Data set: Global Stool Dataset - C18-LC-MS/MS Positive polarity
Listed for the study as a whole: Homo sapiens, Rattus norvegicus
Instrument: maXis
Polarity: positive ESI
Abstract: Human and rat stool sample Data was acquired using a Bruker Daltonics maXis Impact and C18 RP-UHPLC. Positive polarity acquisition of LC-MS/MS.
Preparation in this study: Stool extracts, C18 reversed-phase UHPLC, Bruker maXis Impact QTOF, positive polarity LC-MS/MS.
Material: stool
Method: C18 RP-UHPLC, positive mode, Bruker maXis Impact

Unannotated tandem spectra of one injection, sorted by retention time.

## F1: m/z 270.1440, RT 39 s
93.0429:14 94.0464:7 102.0617:6 109.0991:6 110.0709:100 111.9842:14 120.0766:8 122.0239:11 122.0625:6 128.0605:12 129.0973:8 132.9590:13 133.0570:9 135.0242:15 136.9276:7 137.0276:6 139.0477:6 140.9599:6 141.9978:6 142.9572:11 146.9963:6 147.0229:6 148.0782:6 149.0204:6 150.0559:6 150.0884:6 150.9657:6 155.0469:8 155.9725:23 156.0768:43 173.9851:10 190.0843:6 194.9673:7 207.1047:6 224.1373:9 247.1054:6

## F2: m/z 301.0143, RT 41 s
107.0586:11 108.0675:27 118.8543:2 120.0775:2 127.9945:2 128.0628:2 129.0995:2 137.0600:7 142.0556:2 148.0379:4 156.1056:2 157.0744:5 159.0791:6 165.1437:2 168.0545:5 169.0616:9 170.0715:5 180.0392:2 183.1077:2 184.0746:6 185.0816:46 186.0892:100 187.0901:17 188.0918:3 201.1214:4 204.0307:12 204.0661:2 205.0360:5 206.0287:5 211.0971:2 219.0441:4 220.0481:2 221.0578:67 222.0602:6 223.0551:19 224.0579:2

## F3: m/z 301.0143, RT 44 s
107.0601:11 108.0677:33 111.0929:2 126.0685:2 130.0632:2 131.0659:2 137.0602:3 145.0617:2 146.0735:2 154.0822:2 155.0444:2 158.0694:2 159.0774:8 159.1136:2 160.0844:5 169.0635:6 170.0689:5 180.0285:2 181.0879:2 184.0707:2 185.0818:52 186.0884:100 187.0927:13 193.0680:3 201.1182:2 204.0320:13 205.0344:2 206.0310:5 211.0278:2 219.0399:5 220.0458:2 221.0581:67 222.0615:5 223.0540:15 224.0582:2 239.1451:2

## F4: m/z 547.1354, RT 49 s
127.0429:8 130.0409:9 132.1000:43 144.0802:9 166.0493:9 173.1268:14 186.0904:9 197.0479:9 201.1218:79 202.1262:13 203.1006:35 204.0857:16 213.1382:9 219.1289:12 221.0571:83 222.0590:13 223.0578:24 229.1182:11 244.1044:8 246.1054:12 247.1288:100 256.0580:11 256.0851:10 272.1588:10 275.0952:9 292.1122:19 301.0447:12 304.1448:9 308.0819:11 319.0917:9 340.0917:9 384.0640:9 451.1557:10 451.6540:9 523.6773:9 530.2709:9

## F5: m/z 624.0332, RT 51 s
289.9405:1 290.9274:1 329.9573:1 331.9525:3 351.9576:2 373.9632:1 393.9683:4 413.9720:2 415.9706:2 455.9870:3 475.9946:5 477.9882:5 478.9877:1 540.0062:16 541.0073:3 558.0145:5 559.0175:1 622.0291:100 624.0325:3

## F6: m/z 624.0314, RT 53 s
269.9363:1 287.9476:1 289.9439:1 290.0070:1 291.9399:1 311.9476:1 329.9605:1 331.9523:2 336.9477:1 351.9606:3 393.9673:4 395.9664:1 413.9771:3 415.9730:3 455.9865:2 457.9852:1 475.9944:3 477.9869:7 540.0048:16 541.0068:2 558.0184:5 622.0283:100 624.0316:3

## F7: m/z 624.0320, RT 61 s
125.9909:1 269.9355:1 289.9418:2 331.9533:3 333.9507:1 351.9624:1 353.9540:1 393.9688:2 413.9771:2 415.9738:3 455.9869:3 457.9798:1 475.9941:4 477.9877:6 478.9933:1 540.0060:14 541.0104:2 558.0150:7 622.0283:100 624.0350:3

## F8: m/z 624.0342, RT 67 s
246.9188:1 247.9323:1 269.9354:1 289.9410:1 311.9446:1 331.9558:2 333.9475:2 349.9603:1 351.9606:1 353.9546:1 371.9685:1 373.9635:1 393.9703:3 413.9783:3 415.9699:3 455.9870:3 457.9846:1 475.9946:3 477.9879:8 478.9845:1 540.0050:15 541.0057:2 558.0150:6 622.0294:100 624.0325:3

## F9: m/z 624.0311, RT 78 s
269.9339:1 274.9318:1 287.9450:1 289.9404:1 291.9383:1 311.9448:1 331.9508:2 351.9584:3 393.9680:4 413.9751:3 415.9712:2 455.9853:2 457.9812:1 475.9923:3 477.9886:6 540.0045:15 541.0035:1 558.0151:5 559.0168:1 622.0289:100 624.0335:3

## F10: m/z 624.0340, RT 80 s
269.9358:1 289.9430:1 290.9269:1 291.9390:1 329.9544:1 331.9512:2 351.9600:2 353.9560:1 393.9691:5 413.9744:2 415.9712:2 455.9862:3 457.9828:1 475.9945:5 477.9893:6 540.0067:14 541.0089:2 558.0137:6 622.0293:100 624.0313:3

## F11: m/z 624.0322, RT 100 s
245.9379:1 269.9331:1 289.9428:2 291.9392:1 311.9460:1 329.9562:1 331.9536:3 333.9494:1 351.9594:2 352.9424:1 391.9780:1 393.9711:5 413.9791:2 415.9701:3 455.9864:4 475.9945:4 477.9881:7 540.0059:15 541.0056:2 558.0143:5 622.0297:100 624.0337:2

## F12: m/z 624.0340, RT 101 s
267.9387:2 269.9362:1 287.9442:1 289.9409:1 290.9271:1 291.9371:1 329.9576:1 331.9530:2 333.9459:1 351.9592:2 393.9689:5 395.9673:1 413.9741:4 415.9716:3 455.9870:3 457.9837:1 475.9916:6 477.9883:7 478.9925:1 540.0051:16 541.0055:2 558.0158:6 622.0290:100 624.0326:3

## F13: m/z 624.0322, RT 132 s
269.9360:1 287.9440:1 289.9415:2 290.9250:1 291.9352:2 329.9546:1 331.9520:2 333.9477:1 351.9587:2 352.9442:1 373.9688:1 393.9701:4 413.9758:3 415.9717:3 455.9855:4 457.9818:2 475.9921:5 476.9903:1 477.9884:8 478.9824:1 540.0054:16 541.0062:2 558.0157:6 559.0182:1 622.0291:100 624.0334:3

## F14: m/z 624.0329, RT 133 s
269.9388:1 289.9415:2 331.9520:2 351.9601:1 393.9691:4 395.9636:2 413.9761:3 415.9720:2 455.9854:3 457.9845:2 475.9918:4 477.9873:5 540.0055:13 541.0084:3 558.0140:6 622.0287:100 624.0341:2

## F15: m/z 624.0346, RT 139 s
245.9350:2 267.9426:1 274.9352:1 287.9464:1 289.9418:2 291.9382:1 311.9470:1 331.9523:2 333.9482:1 351.9556:2 352.9417:1 373.9629:2 393.9697:5 413.9756:4 415.9736:3 455.9875:4 457.9812:1 475.9948:4 477.9893:5 540.0046:14 541.0088:3 558.0139:5 559.0224:1 622.0292:100 624.0322:3

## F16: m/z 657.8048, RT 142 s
101.0690:22 121.0274:23 126.0528:21 144.0615:19 166.0490:15 167.0309:42 169.0378:15 170.0975:14 172.0595:22 179.0329:17 182.0470:16 185.0863:15 186.0751:21 197.0424:41 197.1260:20 204.0853:14 205.9448:14 212.1002:19 215.1373:100 247.1021:15 256.0798:16 274.0914:94 275.0965:24 292.1004:15 297.1177:20 315.1270:21 325.1961:16 330.1057:23 356.1829:15 387.1081:14 400.2164:15 426.2298:25 444.2431:57 445.2527:23 481.1283:15 640.3604:17

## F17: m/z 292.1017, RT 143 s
91.0565:10 91.0821:8 92.0581:7 99.0915:8 103.0582:7 107.0511:9 108.9164:7 114.9729:10 117.0732:8 119.0474:7 120.0780:9 123.1133:8 132.9722:8 133.9747:15 136.0742:100 136.1036:7 143.0776:7 144.0373:7 144.0827:10 147.0469:8 149.0083:9 151.0399:8 164.1210:7 170.0571:11 173.1260:7 177.0475:10 188.0740:9 192.0909:8 214.0154:8 215.1102:8 225.9307:7 229.0847:7 238.9295:7 248.0362:8 255.0251:7 262.1659:9

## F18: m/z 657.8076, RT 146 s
110.0563:16 121.0278:25 138.0528:43 144.0613:22 151.0421:17 154.0503:13 167.0324:45 172.0573:13 179.0321:21 186.0771:33 196.0607:14 197.0434:48 202.1147:13 203.0867:17 204.0878:38 213.0865:24 214.0703:14 215.0538:32 215.1385:91 216.1391:15 230.1111:36 238.0723:15 247.0780:17 256.0767:25 274.0926:100 275.0938:24 292.0991:18 303.1637:18 316.1854:24 325.1827:49 366.1462:13 399.2247:19 416.2525:35 426.2320:29 444.2451:66 445.2551:29

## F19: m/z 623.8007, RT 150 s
274.0920:1 289.9402:1 290.9233:2 331.9526:3 351.9598:1 371.9646:1 393.9702:3 413.9773:2 415.9712:3 455.9839:3 457.9780:2 475.9942:3 477.9882:6 478.9859:1 540.0056:13 541.0062:2 558.0173:4 559.0210:1 589.3636:2 622.0296:100

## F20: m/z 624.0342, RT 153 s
204.9727:1 267.9381:1 269.9370:1 274.9323:1 287.9458:1 289.9440:1 290.9251:1 331.9515:3 351.9576:2 393.9694:4 413.9735:3 415.9734:2 455.9850:3 457.9812:1 475.9928:4 477.9883:6 478.9918:1 540.0054:14 541.0068:2 558.0121:5 621.9465:1 622.0291:100 624.0355:3

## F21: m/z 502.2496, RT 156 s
116.0502:15 116.0705:58 127.0484:28 130.0484:31 140.0034:18 145.0585:40 152.1043:22 155.0802:24 173.0521:59 173.1254:40 179.0315:24 185.0928:18 186.0882:24 187.1465:16 199.1052:35 215.1344:25 217.1172:100 218.1205:19 227.0926:15 240.1325:61 243.1363:16 245.1084:18 256.0878:29 258.1474:39 268.1270:18 272.1568:35 274.0997:29 286.1399:69 298.0501:15 303.0849:15 314.1717:16 341.1832:27 359.1902:36 369.1757:45 387.1826:85 388.1857:24

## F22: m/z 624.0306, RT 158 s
291.9367:2 331.9567:3 351.9615:2 352.9410:1 353.9565:1 373.9604:1 393.9683:4 413.9753:3 415.9720:2 455.9838:3 457.9817:2 475.9898:3 477.9884:6 540.0058:13 541.0078:2 558.0167:5 622.0285:100 624.0341:3

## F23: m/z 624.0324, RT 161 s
125.9891:1 245.9374:1 287.9464:1 289.9431:2 290.9264:1 291.9390:1 331.9519:2 351.9581:2 393.9682:4 395.9677:1 413.9742:2 415.9718:2 455.9861:3 457.9836:1 475.9907:4 477.9856:6 540.0043:18 541.0065:2 558.0139:7 622.0293:100 624.0319:3

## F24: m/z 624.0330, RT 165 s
125.9891:1 289.9435:1 290.9269:2 331.9527:2 349.9615:1 351.9627:2 393.9708:4 413.9754:2 415.9720:3 455.9857:3 475.9939:4 477.9867:5 478.9863:1 540.0054:13 541.0093:2 558.0159:6 622.0287:100 624.0325:4

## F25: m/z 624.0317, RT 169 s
125.9909:2 289.9417:2 331.9520:2 333.9481:1 351.9597:1 353.9595:1 393.9691:2 411.9787:1 413.9740:2 415.9706:2 455.9871:3 475.9938:3 477.9867:5 540.0064:13 541.0065:2 558.0161:5 622.0289:100 624.0333:2

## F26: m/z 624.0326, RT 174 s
269.9376:1 289.9448:1 331.9543:2 351.9588:2 393.9706:4 395.9641:1 413.9749:2 415.9714:3 455.9865:3 457.9842:1 475.9904:4 477.9886:6 540.0030:14 541.0085:2 558.0163:6 622.0286:100 624.0331:3

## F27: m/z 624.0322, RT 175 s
248.9775:1 269.9376:1 291.9354:1 311.9461:1 331.9509:2 349.9613:1 351.9601:2 391.9721:1 393.9705:4 395.9645:1 413.9774:2 415.9721:3 455.9857:3 457.9833:2 475.9935:4 477.9878:6 478.9887:1 540.0051:15 541.0099:2 558.0158:6 622.0287:100 624.0327:4

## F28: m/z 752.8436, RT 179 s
105.9763:14 121.0270:48 126.0533:52 138.0555:31 143.0349:14 143.0699:34 144.0678:14 152.0740:18 166.0512:17 167.0361:44 168.0671:19 172.0575:18 185.0793:32 186.0756:61 196.0582:28 197.0412:34 203.0903:26 204.0840:78 215.0540:36 221.1012:16 225.1149:14 230.1089:14 231.0960:19 232.0800:19 241.1383:20 245.1085:15 256.0827:30 274.0899:100 274.1537:14 292.1006:42 320.1401:14 346.1252:19 466.0840:14 478.9904:14 622.0300:16 735.3619:16

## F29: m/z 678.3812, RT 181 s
59.9956:10 144.0662:15 156.0859:10 169.0429:10 176.0467:11 186.0739:13 188.1150:10 197.0464:10 203.0854:13 204.0849:21 212.1470:19 215.0535:11 217.1177:34 226.1130:11 251.0193:10 256.0771:21 266.1501:16 270.1728:10 274.0929:15 279.9503:10 292.1030:23 294.1880:11 300.1164:10 312.1959:15 314.1691:100 315.1721:21 316.1763:12 335.0738:10 337.2190:14 342.0999:10 365.2144:18 372.0610:20 436.2029:11 482.2975:18 546.2269:11 678.3878:15

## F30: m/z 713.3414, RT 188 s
121.0276:10 126.0536:16 138.0558:10 139.0585:12 144.0633:16 151.0392:10 167.0313:36 168.0657:14 172.0599:9 182.0409:8 183.1495:15 186.0749:27 196.0583:11 197.0430:23 204.0864:32 211.1431:22 213.1221:9 214.0698:17 215.0536:18 230.1149:9 232.0825:18 256.0818:14 274.0907:100 274.1324:10 275.0918:13 292.1023:36 308.1952:13 349.1728:11 366.1361:10 409.2495:9 522.3304:10 537.3049:9 559.3043:23 650.3857:13 656.3593:40 657.3621:15

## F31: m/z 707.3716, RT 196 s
115.0876:26 120.0799:35 129.0617:31 186.0840:87 229.1314:45 233.1659:70 257.1220:54 259.1752:45 261.1586:39 271.1367:22 283.1410:31 299.1701:23 300.1690:26 301.1534:25 302.1476:48 318.1804:100 319.1824:37 325.1844:35 328.1626:61 333.1566:38 370.2129:24 376.1982:36 389.2195:27 404.1948:48 415.2295:24 418.2487:25 447.2183:30 472.2606:26 473.2580:25 475.2290:32 489.2786:41 517.2775:53 518.2785:25 588.3142:29 589.3154:42 707.3715:62

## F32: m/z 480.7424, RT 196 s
110.0694:18 129.1012:30 132.0791:24 136.0807:15 159.0913:41 182.1328:21 184.1153:18 185.0947:21 187.0857:24 188.0715:18 200.1394:16 215.1383:100 216.1423:18 223.1588:22 224.1605:24 229.1360:17 229.1555:23 230.1296:15 234.1186:19 251.1530:22 255.1445:17 258.1251:24 263.1385:28 274.1023:15 274.1289:16 280.1237:15 306.0651:21 306.7679:17 307.1754:21 334.1794:15 335.0484:17 384.1932:23 386.2108:15 399.1851:15 457.2617:15 471.2191:17

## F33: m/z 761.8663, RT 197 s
126.0533:30 127.0580:7 138.0558:13 144.0665:29 150.0536:11 151.0400:7 167.0329:34 168.0647:9 172.0621:7 179.0325:17 186.0751:36 196.0559:14 197.0447:18 204.0859:49 211.1430:20 214.0682:12 215.0538:11 232.0784:12 256.0836:12 274.0911:100 275.0940:27 292.1021:30 309.1974:7 366.1429:7 409.2423:9 421.2823:8 440.2551:7 522.3250:8 537.3026:12 638.3496:14 650.3931:15 656.3555:8 751.4353:23 752.4409:12 753.4160:16 754.4296:13

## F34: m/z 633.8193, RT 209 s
110.0708:14 129.0968:5 142.0477:6 159.0764:11 159.1086:7 169.0133:4 183.1536:6 185.1341:5 186.1328:5 187.0712:17 187.1072:100 188.1110:7 195.1108:5 197.1003:10 199.1067:5 208.0730:5 235.1170:10 236.1292:6 272.1551:5 284.1323:5 300.1526:18 301.1473:5 312.1295:13 338.1390:5 355.1696:6 371.1916:11 382.2186:5 383.1692:4 399.2169:4 407.2228:4 441.2236:6 493.2072:4 496.2616:6 517.6634:4 522.2659:4 585.3199:5

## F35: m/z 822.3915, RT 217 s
126.0538:41 138.0553:48 144.0650:41 145.0686:18 167.0326:38 168.0638:28 179.0335:17 183.1483:37 186.0744:92 187.0817:14 196.0585:14 204.0846:83 205.0889:12 211.1429:38 215.1384:14 232.0801:30 256.0829:18 257.0847:18 274.0908:100 275.0927:23 290.0845:13 292.0988:41 314.0840:26 366.1371:23 476.1333:12 494.7665:12 539.2740:40 539.7746:41 540.2713:28 595.8206:53 596.3161:28 620.7993:15 621.8023:13 676.8362:21 751.4457:16 777.4290:25

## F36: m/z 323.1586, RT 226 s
91.0595:5 101.8530:4 106.0653:5 110.0708:5 122.0591:10 124.0734:18 125.0768:9 128.8332:4 131.0833:4 136.0752:81 137.0618:4 138.0892:6 139.0384:4 145.0495:4 147.0927:4 161.1047:4 163.8512:5 164.0697:100 164.1004:5 165.0518:4 165.0767:10 180.0969:4 182.0821:14 203.0853:4 209.1321:4 210.0397:4 213.0395:4 220.1273:4 240.0268:4 247.8797:4 251.1105:5 252.0973:4 268.1767:4 270.1987:4 285.0373:4 307.2030:4

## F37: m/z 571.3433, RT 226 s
108.0428:11 115.0837:10 130.0318:10 132.9745:9 154.9826:10 156.0116:18 159.0749:15 166.0928:9 169.0970:18 173.0982:9 177.0846:9 185.1348:13 211.0770:9 213.1178:9 224.1594:10 229.1127:13 229.1550:100 230.1568:27 231.1593:16 254.1474:43 255.1487:13 272.1591:28 273.1599:10 285.0194:11 300.1505:10 314.1012:10 319.7133:10 326.0172:10 333.1152:9 343.1955:32 344.1454:13 392.1856:11 427.6778:10 438.6740:10 473.9224:9 497.1744:9

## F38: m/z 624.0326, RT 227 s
269.9391:1 274.9318:1 287.9472:1 289.9411:1 291.9393:1 331.9532:2 333.9413:1 351.9605:2 353.9540:1 373.9596:1 393.9684:4 413.9761:3 415.9695:2 455.9864:4 457.9801:1 475.9937:3 477.9883:7 540.0046:15 541.0048:3 558.0155:4 559.0176:1 622.0289:100 624.0359:4

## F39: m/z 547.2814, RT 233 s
108.0470:14 119.0509:20 120.0847:21 127.0548:12 136.0753:100 137.0753:18 140.0693:18 166.0519:13 166.8058:13 183.1499:19 206.0849:12 211.1379:15 226.1161:13 233.0896:24 233.1275:32 244.1669:67 251.1019:33 255.1100:21 261.1212:23 268.1316:14 279.0951:65 293.1846:15 296.1198:13 300.1370:15 343.1927:16 354.0220:12 357.2293:14 357.2548:15 358.1696:14 365.7263:12 380.1422:13 411.1070:13 421.7628:13 454.2960:36 457.2688:17 459.1930:13

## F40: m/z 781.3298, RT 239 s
110.0614:7 121.0279:15 126.0534:12 138.0559:8 144.0636:12 150.0504:8 166.0501:7 167.0347:25 179.0330:7 180.0330:8 182.0403:6 184.0605:14 186.0765:23 196.0587:10 197.0419:9 204.0867:30 214.0687:8 217.1168:33 235.1093:7 256.0827:8 263.1090:11 274.0917:100 275.0962:10 292.1017:17 296.1213:8 314.1328:39 315.1376:15 331.1605:10 399.2216:22 427.2166:31 428.2152:8 576.2272:7 661.3254:9 689.3110:33 690.3174:11 691.3173:7
